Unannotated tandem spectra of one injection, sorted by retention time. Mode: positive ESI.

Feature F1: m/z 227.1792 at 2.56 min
ProductMz|Rel. Int.
64.9696|35
84.8757|18
94.0686|38
95.9348|15
99.9349|27
110.8525|32
114.0903|100
115.0981|15
138.9595|20
174.9757|32
207.9897|7
223.1447|24

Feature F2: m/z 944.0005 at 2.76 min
ProductMz|Rel. Int.
96.9198|15
133.9909|22
158.0222|15
392.8590|13
393.2220|15
425.4867|19
428.4436|26
442.4979|24
451.4774|15
461.0597|30
498.4827|17
498.8293|20
544.4665|15
602.7496|17
620.9893|17
625.0928|17
631.7735|13
635.2601|14
650.7334|15
657.9679|19
664.5547|19
697.7182|16
739.7598|13
794.6920|14
873.3637|16
883.6281|13
901.9965|21
943.9877|100

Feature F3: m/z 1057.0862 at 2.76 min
ProductMz|Rel. Int.
62.9324|12
64.9055|11
102.1154|15
107.0303|12
136.0734|100
137.0703|14
137.1145|10
209.1107|16
413.2596|8
448.3070|7
593.1281|8
640.5181|15
654.2966|14
720.9400|16
801.4333|8
820.6421|10
869.9849|8
877.9576|11
931.5375|8
943.7690|14
943.9852|70
944.8454|14
944.9794|26
945.9641|13
946.0143|9
993.9384|8
1027.9320|8
1039.8928|10

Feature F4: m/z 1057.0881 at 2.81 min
ProductMz|Rel. Int.
135.1361|18
136.0734|54
288.9241|15
371.1820|17
382.8875|16
408.9580|16
495.7538|14
575.9548|25
590.8813|17
628.8755|16
734.6749|17
794.7315|15
830.4668|16
853.5210|26
922.9863|15
943.8488|15
943.9960|100
944.0767|21
944.1668|15
944.9550|20
945.0010|45
945.7556|14
946.0310|21
973.4207|20
973.9796|14
982.5827|14
1029.9178|15
1039.9446|15

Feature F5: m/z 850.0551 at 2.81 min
ProductMz|Rel. Int.
76.9587|13
134.9997|19
275.0122|14
320.9075|13
348.9776|25
387.1677|23
467.8713|20
483.7866|24
495.8291|22
528.8462|14
542.8146|20
563.9555|22
572.1400|30
573.7979|17
578.8195|15
583.9592|25
595.6514|19
608.2594|21
611.7988|14
655.9733|17
675.9936|19
693.6605|15
807.8754|21
807.9928|100
808.0734|20
809.0085|28
810.0265|20
811.0181|14

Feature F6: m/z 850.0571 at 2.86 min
ProductMz|Rel. Int.
98.0852|28
134.9999|42
170.1142|23
224.9440|26
248.9146|43
308.8647|30
385.1690|26
422.0002|23
436.9347|43
449.9647|24
460.9722|25
462.9848|27
542.7078|31
563.9649|23
571.0264|26
583.9804|38
595.7970|34
636.9719|26
638.3741|42
655.9784|32
675.9661|34
676.0197|28
693.9958|29
768.0166|29
805.3146|31
807.9924|100
808.9755|37
810.0036|31

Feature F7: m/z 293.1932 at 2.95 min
ProductMz|Rel. Int.
99.0495|11
101.0265|11
102.0889|46
103.0911|9
116.1060|11
116.9310|11
123.1183|21
124.1186|12
125.0118|10
128.1061|19
145.0515|57
146.0613|14
156.0096|6
160.9200|8
167.0648|10
173.0994|14
182.8106|5
184.1684|9
193.9132|15
200.9265|10
202.1063|100
203.1117|11
227.0533|5
228.1222|12
232.0165|14
251.0828|13
265.8123|8
284.1735|10

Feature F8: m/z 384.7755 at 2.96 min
ProductMz|Rel. Int.
79.1124|38
97.9473|21
102.0731|37
102.0914|100
103.0932|36
119.8959|22
123.1142|24
124.0523|33
124.1211|20
128.1084|40
129.0585|26
129.1060|31
145.0521|26
177.0893|26
182.9667|34
202.1108|97
203.1188|27
219.8921|20
229.0731|25
258.9905|25
284.1836|26
295.1924|28
300.8513|24
302.1932|33
303.1929|26
310.8651|22
324.2209|29
339.0952|24

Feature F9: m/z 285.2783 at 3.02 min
ProductMz|Rel. Int.
95.0809|47
97.0088|96
97.0202|53
99.0455|41
100.9942|41
119.0757|49
123.1149|77
127.0249|37
128.0499|53
143.0956|43
144.0768|49
145.0537|53
145.0953|66
146.0519|46
158.0572|39
173.0366|37
173.0850|81
178.9162|45
181.0576|41
183.1095|46
193.0910|46
202.1037|100
203.1245|49
216.0517|42
228.0501|37
243.1425|54
244.0726|39
269.7532|42

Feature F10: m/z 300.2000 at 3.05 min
ProductMz|Rel. Int.
71.0242|13
95.0867|21
99.0460|15
101.0242|18
103.0790|17
115.0427|19
115.0917|10
116.1048|30
123.0789|20
123.1158|23
126.0598|16
126.1293|16
128.1197|5
133.9979|15
140.1445|17
142.1235|14
143.0956|15
145.0474|53
155.8779|19
159.0647|42
177.0920|20
202.1087|100
203.1019|16
216.1189|18
217.1413|20
228.1193|18
232.0075|4
245.1390|13

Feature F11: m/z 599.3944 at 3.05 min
ProductMz|Rel. Int.
116.1051|50
152.8217|41
159.0647|29
170.0831|36
170.1012|33
184.1687|72
188.0958|35
198.1937|26
202.1010|66
216.1237|100
217.1273|30
242.9129|25
245.0113|30
274.7019|40
285.1811|43
287.1911|26
298.1946|36
299.2090|60
324.2067|37
363.3211|42
386.2518|29
414.4865|44
436.0781|40
499.3007|33
500.3196|38
565.1726|38
567.3357|31
599.3953|44

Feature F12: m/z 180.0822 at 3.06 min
ProductMz|Rel. Int.
97.9729|68
116.9267|68
131.0514|100
152.0673|80

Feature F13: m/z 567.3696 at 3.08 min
ProductMz|Rel. Int.
123.1165|16
128.1040|19
145.0461|17
152.9521|17
166.1575|17
174.2142|22
180.7980|19
202.0736|21
202.1048|100
203.1132|20
210.1164|19
219.8863|21
228.1103|21
228.1314|21
232.9149|24
283.0877|19
284.1864|24
285.1979|20
321.9244|18
324.2426|17
325.2267|20
327.2474|17
388.0651|22
395.4789|19
446.2531|21
485.2852|79
486.2852|27
511.3041|23

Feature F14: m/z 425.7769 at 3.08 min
ProductMz|Rel. Int.
99.0416|35
102.0933|27
117.0516|33
123.1212|31
130.1462|24
145.0475|35
162.0735|23
170.0780|25
179.1240|25
184.1274|75
197.1436|30
202.1056|100
203.1076|23
204.1243|33
212.9357|25
227.1406|24
228.1211|48
284.6882|33
285.1892|80
305.2030|27
311.1812|26
324.2097|29
326.2634|29
359.2167|25
367.2571|28
369.2711|27
384.7357|30
393.2853|23

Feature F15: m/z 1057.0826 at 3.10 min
ProductMz|Rel. Int.
136.0727|77
139.0064|27
241.0615|22
341.8571|16
414.2718|18
458.0475|25
485.1357|23
536.2867|19
579.0109|21
596.3024|13
623.9290|16
660.7277|11
686.6541|19
711.0187|18
717.7266|21
751.1005|14
787.0966|10
822.3764|21
857.6192|17
865.3945|13
891.9363|14
892.0968|14
922.0007|16
943.9097|21
943.9945|100
944.9788|27
1014.9051|13
1022.9163|15

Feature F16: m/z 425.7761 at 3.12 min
ProductMz|Rel. Int.
85.8736|24
86.9541|25
99.0416|19
102.0895|23
121.0997|29
123.1147|53
145.0529|32
166.1564|25
169.0956|28
184.1284|80
192.0856|19
202.1100|100
203.1104|22
209.0761|20
216.1219|19
228.1225|26
235.1344|28
237.1101|21
245.1540|21
250.1439|19
284.1817|21
284.6868|25
285.1781|37
297.1964|19
303.1930|21
324.2093|28
367.2597|22
384.7395|25

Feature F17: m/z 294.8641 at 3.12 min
ProductMz|Rel. Int.
68.0174|10
87.0302|7
95.0828|11
99.0448|24
100.0424|9
101.0222|9
102.0977|12
115.0362|7
123.1159|29
126.0533|7
140.1421|8
143.0927|27
144.0615|7
145.0504|15
146.0549|11
159.0661|16
169.1016|8
170.0897|18
182.1117|7
184.1398|10
202.1062|100
203.1099|9
216.1187|24
217.1245|9
227.1498|12
228.1295|10
242.1349|8
245.1536|8

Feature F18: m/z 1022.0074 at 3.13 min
ProductMz|Rel. Int.
333.1368|44
381.9027|13
462.3470|58
476.8293|30
488.4379|61
526.4962|48
548.0157|48
578.7427|49
678.2467|26
694.7039|47
711.9371|43
765.8065|21
769.9539|39
780.0323|30
787.6495|47
802.7242|30
807.9771|22
825.9703|27
864.6921|46
901.9979|40
914.6004|33
943.9879|100
945.0107|57
945.9899|43
955.5389|23
978.7805|19
1001.9171|30

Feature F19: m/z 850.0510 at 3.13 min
ProductMz|Rel. Int.
141.0247|17
166.1569|16
203.1080|16
223.0882|17
228.1163|19
236.9553|13
246.1466|19
268.1702|20
285.1802|24
309.9745|26
311.2092|18
375.9789|14
433.9279|14
443.8261|13
451.9554|17
457.1705|20
512.7452|15
543.9697|14
563.9688|13
604.8036|15
633.7111|13
635.9677|14
675.9835|21
748.2396|14
807.9930|100
808.1128|18
808.8315|14
809.0033|16

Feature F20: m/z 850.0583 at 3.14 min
ProductMz|Rel. Int.
166.1631|23
202.0968|17
204.1073|17
247.9203|19
248.9057|19
285.1878|24
295.8940|23
329.2396|16
348.9553|17
410.8034|20
411.9256|16
461.9748|18
481.9978|21
485.2805|19
487.2862|18
506.9525|16
567.3655|19
617.8193|27
628.7856|16
672.9495|17
675.9928|37
694.0117|19
709.0883|19
747.2328|19
749.6395|16
769.4681|17
792.4439|17
807.9898|100

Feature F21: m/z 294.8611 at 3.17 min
ProductMz|Rel. Int.
72.0663|20
73.8906|17
78.9885|14
84.0829|14
98.0655|16
98.0970|16
99.0460|29
101.0222|16
102.0908|57
106.0934|24
108.0912|16
109.0265|17
113.0489|17
115.0383|20
123.1146|64
124.1222|16
126.0487|18
137.9851|14
143.0893|17
145.0499|49
159.0646|18
162.0734|16
171.1228|20
202.1074|100
216.1180|30
228.1258|45
242.1348|16
274.8965|21

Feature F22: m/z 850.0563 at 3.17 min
ProductMz|Rel. Int.
155.1655|17
202.0989|18
271.1671|21
286.1781|19
317.9325|19
321.9921|23
334.0491|23
367.2618|18
440.9876|21
486.4515|20
528.3608|24
541.5768|19
552.2682|18
561.9406|21
563.9617|19
581.3933|20
585.8022|26
592.0716|23
654.3073|18
694.0060|16
724.0265|26
724.7383|18
743.1249|19
768.4546|21
768.4933|18
807.9978|100
809.0447|28
809.9466|16

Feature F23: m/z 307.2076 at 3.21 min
ProductMz|Rel. Int.
44.9351|14
95.0839|20
99.0443|23
101.0174|15
102.0950|14
102.1134|14
115.0407|30
116.1066|83
121.1041|19
123.1175|100
124.1205|16
127.0395|20
143.9874|16
144.0659|14
145.0503|31
159.0649|47
160.0685|18
162.0655|15
172.9947|15
184.1667|16
202.0792|15
202.1060|61
203.1113|26
210.8873|16
216.1215|53
224.0404|16
227.1103|15
264.9013|15

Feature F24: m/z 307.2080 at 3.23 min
ProductMz|Rel. Int.
65.0708|17
93.0694|17
96.8748|13
99.0476|16
101.0223|13
102.0933|22
115.0387|24
116.0460|19
116.1063|78
120.9684|17
121.0472|16
121.1023|15
123.1183|31
123.1408|15
124.1211|27
128.1085|17
143.1290|15
145.0504|61
146.0487|15
146.1233|13
159.0674|13
160.9757|16
167.1112|23
200.8560|13
202.1091|100
202.1642|14
216.1197|25
245.1515|16

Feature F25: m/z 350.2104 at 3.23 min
ProductMz|Rel. Int.
98.0931|17
99.0405|17
107.0514|31
114.0529|29
115.0376|25
116.0747|22
118.1242|19
123.1166|30
124.1234|17
128.0747|17
131.0651|15
140.1394|18
143.0433|16
143.0981|41
144.0615|20
145.0481|46
147.0582|20
169.0697|16
202.1080|100
203.1060|19
203.8202|19
216.1192|34
217.1326|34
222.1181|30
228.1237|27
245.1489|18
281.9169|17
312.8828|21

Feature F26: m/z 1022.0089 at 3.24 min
ProductMz|Rel. Int.
388.1003|48
394.9408|17
415.1352|5
467.8497|37
468.7585|31
518.7477|32
528.4938|54
585.8508|24
599.4658|20
619.7552|25
632.8497|26
654.8168|18
689.1180|39
736.1592|32
778.9211|22
788.6666|29
866.0916|22
907.8536|34
908.6754|30
909.7856|18
943.9274|31
943.9894|100
948.9736|33
989.6953|51
990.0021|15
1022.0128|28

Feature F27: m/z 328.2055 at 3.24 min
ProductMz|Rel. Int.
98.0616|36
99.0448|79
101.0223|47
109.1035|45
123.1160|100
126.0578|21
128.1062|31
129.9669|36
144.0950|35
145.0570|31
149.1485|39
159.0630|25
166.9594|31
167.0366|37
200.0529|46
201.0592|41
202.1089|84
202.8524|28
203.1143|29
210.0760|31
216.1205|39
216.1454|33
217.1196|28
228.8926|34
229.0793|27
242.1474|23
324.2068|31

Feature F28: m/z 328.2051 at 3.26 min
ProductMz|Rel. Int.
93.0541|34
101.0219|22
117.0430|30
123.1182|100
124.1234|27
125.1187|19
126.0578|23
133.0573|28
143.0930|33
144.0615|19
145.0481|91
146.0511|20
156.0867|22
159.0656|43
184.0858|20
184.1074|21
184.1344|31
198.0789|20
201.0874|27
202.1049|78
203.1073|53
215.8909|34
216.1217|29
227.1344|16
245.1521|24
248.0833|20
273.1538|18
313.0658|17

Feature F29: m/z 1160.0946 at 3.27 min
ProductMz|Rel. Int.
134.0186|12
137.0773|15
148.9833|11
181.0509|17
194.0547|14
216.1190|10
239.0140|17
239.0889|100
240.0917|17
241.0275|14
241.0688|27
242.0607|14
253.1465|9
255.0341|11
446.4675|11
508.7960|14
655.5198|11
669.1034|13
675.8646|12
748.2288|11
817.9193|16
830.0424|10
850.1634|12
924.9766|13
938.1098|17
943.9527|11
1033.0563|10
1080.2626|10

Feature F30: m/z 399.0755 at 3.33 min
ProductMz|Rel. Int.
116.0439|28
119.8545|19
125.1522|28
126.0980|40
149.1291|20
174.1039|34
205.1407|29
205.9946|27
224.0763|24
224.1329|19
235.0856|26
252.9376|22
253.9293|35
265.1251|22
283.8685|23
288.0350|29
289.0256|24
298.0171|28
301.0096|47
316.0358|100
317.0334|21
318.0341|24
318.9105|16
342.2326|18
351.1449|18
377.0951|20
379.0882|21
399.0730|40

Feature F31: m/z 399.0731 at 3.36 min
ProductMz|Rel. Int.
141.1501|16
164.9238|18
205.9835|32
211.1418|15
214.0962|13
228.9498|13
236.9845|14
244.0403|20
247.0124|14
249.0969|12
252.1153|7
288.0382|12
289.0121|5
295.2782|7
301.0105|34
301.1312|6
301.8396|5
302.0160|34
302.9991|12
315.8930|5
316.0302|100
316.0844|19
317.0396|21
318.0403|16
323.2256|14
345.8282|14
396.2314|16
399.0761|54

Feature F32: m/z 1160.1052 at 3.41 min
ProductMz|Rel. Int.
132.9861|26
151.0676|25
239.0916|100
239.7254|18
240.0900|21
241.0646|24
242.1350|25
270.0869|22
301.2002|19
319.1913|19
340.9672|27
370.2814|28
376.8980|21
377.0916|25
378.0813|17
383.1913|24
400.0755|26
401.0913|18
421.0390|40
422.0616|17
439.0597|24
503.0212|22
613.0892|21
819.1065|21
881.8129|24
889.1271|33
984.5551|21
1051.0649|21

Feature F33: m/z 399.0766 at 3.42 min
ProductMz|Rel. Int.
45.9656|10
106.1427|13
123.0238|12
160.9606|9
166.1529|16
180.9560|16
184.0075|12
205.9886|14
206.9921|9
207.0895|7
220.0028|15
231.9955|8
249.8357|11
286.1769|7
288.0358|15
294.8987|7
299.6927|7
301.0139|18
302.0126|10
303.0095|9
314.6738|11
316.0372|100
317.0399|35
318.2178|7
329.0086|7
359.0471|9
373.0249|11
399.0763|93

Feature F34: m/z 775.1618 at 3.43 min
ProductMz|Rel. Int.
214.1253|13
246.7810|13
298.9214|15
316.0366|32
317.0355|16
324.8773|7
353.1244|12
377.0836|11
378.0853|6
381.2809|8
398.4253|8
399.0753|100
400.0761|25
401.0843|12
417.0840|10
422.0618|8
439.0759|5
470.0717|21
487.1151|16
596.1326|7
607.0674|8
634.0972|10
667.4880|18
678.9521|15
693.9943|8
696.0951|12
736.1486|7
773.1165|14

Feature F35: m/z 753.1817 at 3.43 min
ProductMz|Rel. Int.
135.0043|14
172.8273|17
188.0522|21
210.1020|15
294.0504|13
295.0542|13
296.0516|19
298.2164|11
321.1358|22
331.2108|18
334.7155|23
353.1319|15
375.8903|25
377.0891|100
378.0989|22
379.0892|31
393.2814|13
414.9690|12
439.0737|10
441.0466|15
473.0127|17
487.0755|29
565.9396|8
575.9598|13
649.1608|12
668.0847|11
689.2929|20
715.2710|10

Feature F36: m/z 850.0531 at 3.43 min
ProductMz|Rel. Int.
83.1149|20
102.9316|28
127.9261|19
175.9814|17
254.9707|17
304.8832|23
337.9384|17
355.3382|24
356.8894|22
359.9377|17
421.0485|16
422.0536|18
431.9486|25
439.0573|19
563.9811|17
584.7098|25
608.8831|17
659.0306|20
668.1772|20
675.9683|27
697.7291|18
715.0208|20
753.2897|24
764.9313|17
771.2084|22
784.0735|25
807.9919|100
808.9979|23

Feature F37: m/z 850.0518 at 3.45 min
ProductMz|Rel. Int.
226.9486|24
227.0806|31
235.9624|29
236.9570|22
273.0026|25
276.0464|19
305.7388|24
329.9625|20
338.8831|40
391.9328|26
457.7412|26
462.0264|23
523.9422|26
556.8338|21
565.6888|20
579.7587|24
590.7896|22
591.0944|21
660.5133|30
675.9896|33
676.9778|33
677.9828|23
696.9829|23
719.2315|22
759.0364|25
805.9592|19
807.9989|100
808.9847|22

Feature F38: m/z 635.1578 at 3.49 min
ProductMz|Rel. Int.
115.9496|28
123.1188|30
146.0642|24
158.9519|30
176.9465|22
205.1979|32
218.2633|24
227.0032|23
230.0293|23
236.9894|33
252.0310|47
254.0226|23
263.0229|30
265.0324|25
270.0378|43
278.2598|27
315.0597|23
317.9908|28
319.0422|32
333.0209|30
347.0081|23
347.0337|37
349.0429|100
351.0437|84
351.0817|26
352.0440|25
368.8851|27
385.2319|31

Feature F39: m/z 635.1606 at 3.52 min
ProductMz|Rel. Int.
97.0101|20
108.9539|22
116.9311|22
146.0618|20
147.0583|25
176.9385|20
197.9697|21
236.1153|22
251.0309|24
252.0274|22
253.0612|25
253.9706|26
254.0341|22
270.0432|34
272.0351|21
315.0695|22
319.0208|27
330.2554|21
347.0286|20
349.0420|100
350.0422|37
351.0442|57
352.0356|30
352.0669|30
353.0483|20
389.1010|20
468.7803|20
592.2322|25

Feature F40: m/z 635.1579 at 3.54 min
ProductMz|Rel. Int.
133.9817|13
146.0594|44
152.1360|12
156.9507|12
236.1120|11
237.0044|13
239.0048|11
250.0213|11
252.0322|30
253.0288|28
254.0270|15
255.0417|15
270.0382|11
272.0398|10
272.9235|13
288.9815|15
290.9642|11
313.0403|12
317.0507|12
329.9333|11
347.0184|26
349.0379|100
350.0463|19
351.0453|53
352.0420|12
414.8148|12
471.5635|12
522.8991|11

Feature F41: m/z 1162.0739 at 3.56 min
ProductMz|Rel. Int.
133.9863|10
181.0473|20
239.0917|22
241.0686|100
242.0673|13
243.1052|14
413.9355|11
414.2596|8
454.0776|10
492.4090|14
653.1929|10
673.7291|8
696.3782|9
730.6934|9
731.0862|8
740.7128|13
801.9574|9
802.8256|12
856.9255|10
882.5634|11
906.3607|7
924.8189|8
932.4244|8
943.9608|10
944.0257|11
945.0112|8
1015.8308|9
1135.8293|8

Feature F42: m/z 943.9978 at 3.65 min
ProductMz|Rel. Int.
90.9750|26
133.9795|25
135.0043|22
185.1188|28
266.1307|17
301.2176|17
395.4870|19
398.9220|24
483.8918|20
489.9701|17
517.0222|30
553.7946|21
566.6833|18
619.4185|19
636.8266|21
638.4750|21
664.7347|23
712.7289|20
750.7845|16
757.1020|17
768.9826|19
775.5589|18
896.7341|22
901.9985|22
907.5662|20
921.9944|22
923.0047|24
943.9901|100

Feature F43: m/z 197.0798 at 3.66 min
ProductMz|Rel. Int.
106.9912|32
116.9332|24
119.9025|45
120.9399|35
123.9860|30
138.9478|47
138.9632|100
156.9624|65
156.9677|26
156.9760|34
174.9760|37
176.9756|28
183.0934|32
195.0847|18

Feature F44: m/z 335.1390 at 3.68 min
ProductMz|Rel. Int.
112.9602|16
119.0650|16
145.0451|25
156.0645|16
170.0802|15
173.0630|11
174.0882|18
175.0691|12
175.0902|11
189.0909|27
191.0308|12
198.0426|11
215.0701|12
217.0799|13
218.0781|12
224.1628|16
233.9246|13
245.1143|16
246.1062|11
247.1283|14
250.1001|13
264.1266|15
279.8989|18
284.1806|22
293.1233|16
306.1039|19
320.1121|59
335.1389|100

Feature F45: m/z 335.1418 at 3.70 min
ProductMz|Rel. Int.
99.9788|8
121.0276|17
130.9172|10
146.0729|9
153.8027|7
156.0744|8
163.0811|10
165.0560|31
171.0919|26
185.9648|8
189.0909|8
210.1224|10
218.8695|7
221.0953|10
229.0584|8
239.8890|8
263.0635|10
263.1134|13
277.0959|12
291.1100|15
292.1330|13
293.1584|8
294.1338|9
305.0878|13
319.1086|9
320.1150|27
321.1198|8
335.1393|100

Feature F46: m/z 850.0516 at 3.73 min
ProductMz|Rel. Int.
299.9618|10
323.2295|18
348.9817|11
387.8381|11
413.9078|13
431.9655|16
439.9942|20
445.7617|11
451.9508|18
472.9612|13
492.5776|13
510.7603|15
519.8232|13
528.7552|12
535.9648|11
543.9333|12
563.9532|18
583.9501|10
583.9838|11
627.7138|11
675.9377|10
676.0051|11
691.4771|13
701.8469|10
804.3218|13
807.8932|18
808.0007|100
809.0014|31

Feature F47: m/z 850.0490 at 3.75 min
ProductMz|Rel. Int.
238.0613|21
247.0000|24
297.0252|31
299.9341|36
326.9471|27
406.8119|36
411.9301|24
417.0436|27
431.9606|29
435.1813|20
436.9310|30
471.9833|22
474.1998|23
480.8279|21
486.8167|34
501.0104|30
512.7728|19
523.9515|22
543.9532|40
544.9595|23
647.8434|22
652.7411|20
658.3568|30
675.9701|26
781.6237|36
791.3693|24
807.9969|100
809.0110|34

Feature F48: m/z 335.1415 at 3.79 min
ProductMz|Rel. Int.
122.0359|3
156.0672|4
165.0549|7
168.0670|3
169.0762|6
170.0845|5
171.0932|22
172.0931|3
174.0645|3
189.0881|4
221.1093|3
237.1100|3
237.1324|3
249.1051|5
263.1124|3
264.1201|3
265.1303|3
277.0979|5
278.1023|5
291.1108|6
292.1164|9
293.1293|5
305.0875|10
307.1060|5
319.1033|5
320.1144|16
321.1145|6
335.1377|100

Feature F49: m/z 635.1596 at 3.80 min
ProductMz|Rel. Int.
115.0362|13
146.0555|13
160.0804|14
226.9214|14
228.0035|15
236.9984|15
244.2019|15
252.0261|17
253.0409|35
268.0822|16
270.0456|18
272.0298|22
278.0968|17
305.0742|15
309.0325|14
313.3510|14
321.0357|14
332.0199|16
335.1377|14
344.9255|16
347.0334|26
348.0368|15
349.0438|100
350.0419|23
351.0426|41
352.0455|27
354.8766|13
480.7050|15

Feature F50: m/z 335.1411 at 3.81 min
ProductMz|Rel. Int.
119.0605|4
143.0909|6
145.0499|5
147.0847|5
149.0221|5
156.0689|8
163.0784|5
165.0567|6
169.0767|9
171.0919|46
172.0947|8
175.0742|5
202.0990|5
221.1127|7
236.1318|4
249.0992|7
263.0859|7
263.1159|5
278.1057|6
291.1069|9
292.1209|14
293.1230|5
305.0930|7
306.1028|6
319.0982|5
320.1168|21
321.1198|10
335.1375|100

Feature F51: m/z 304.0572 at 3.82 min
ProductMz|Rel. Int.
75.9961|7
78.9443|6
80.9194|5
89.0414|6
90.0509|7
91.0509|5
102.0872|6
103.0553|6
115.0533|6
117.0699|42
118.0781|19
156.1041|6
160.0653|5
177.1476|5
179.1212|6
189.0524|6
201.0507|5
204.0589|6
216.9513|100
217.9552|14
219.0518|6
244.9789|14
247.9923|5
258.0653|8
258.0887|6
260.0839|7
260.1160|6
276.0720|12

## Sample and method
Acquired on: maXis
Run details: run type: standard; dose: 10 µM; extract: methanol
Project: NIH Pharmacologically Active Library
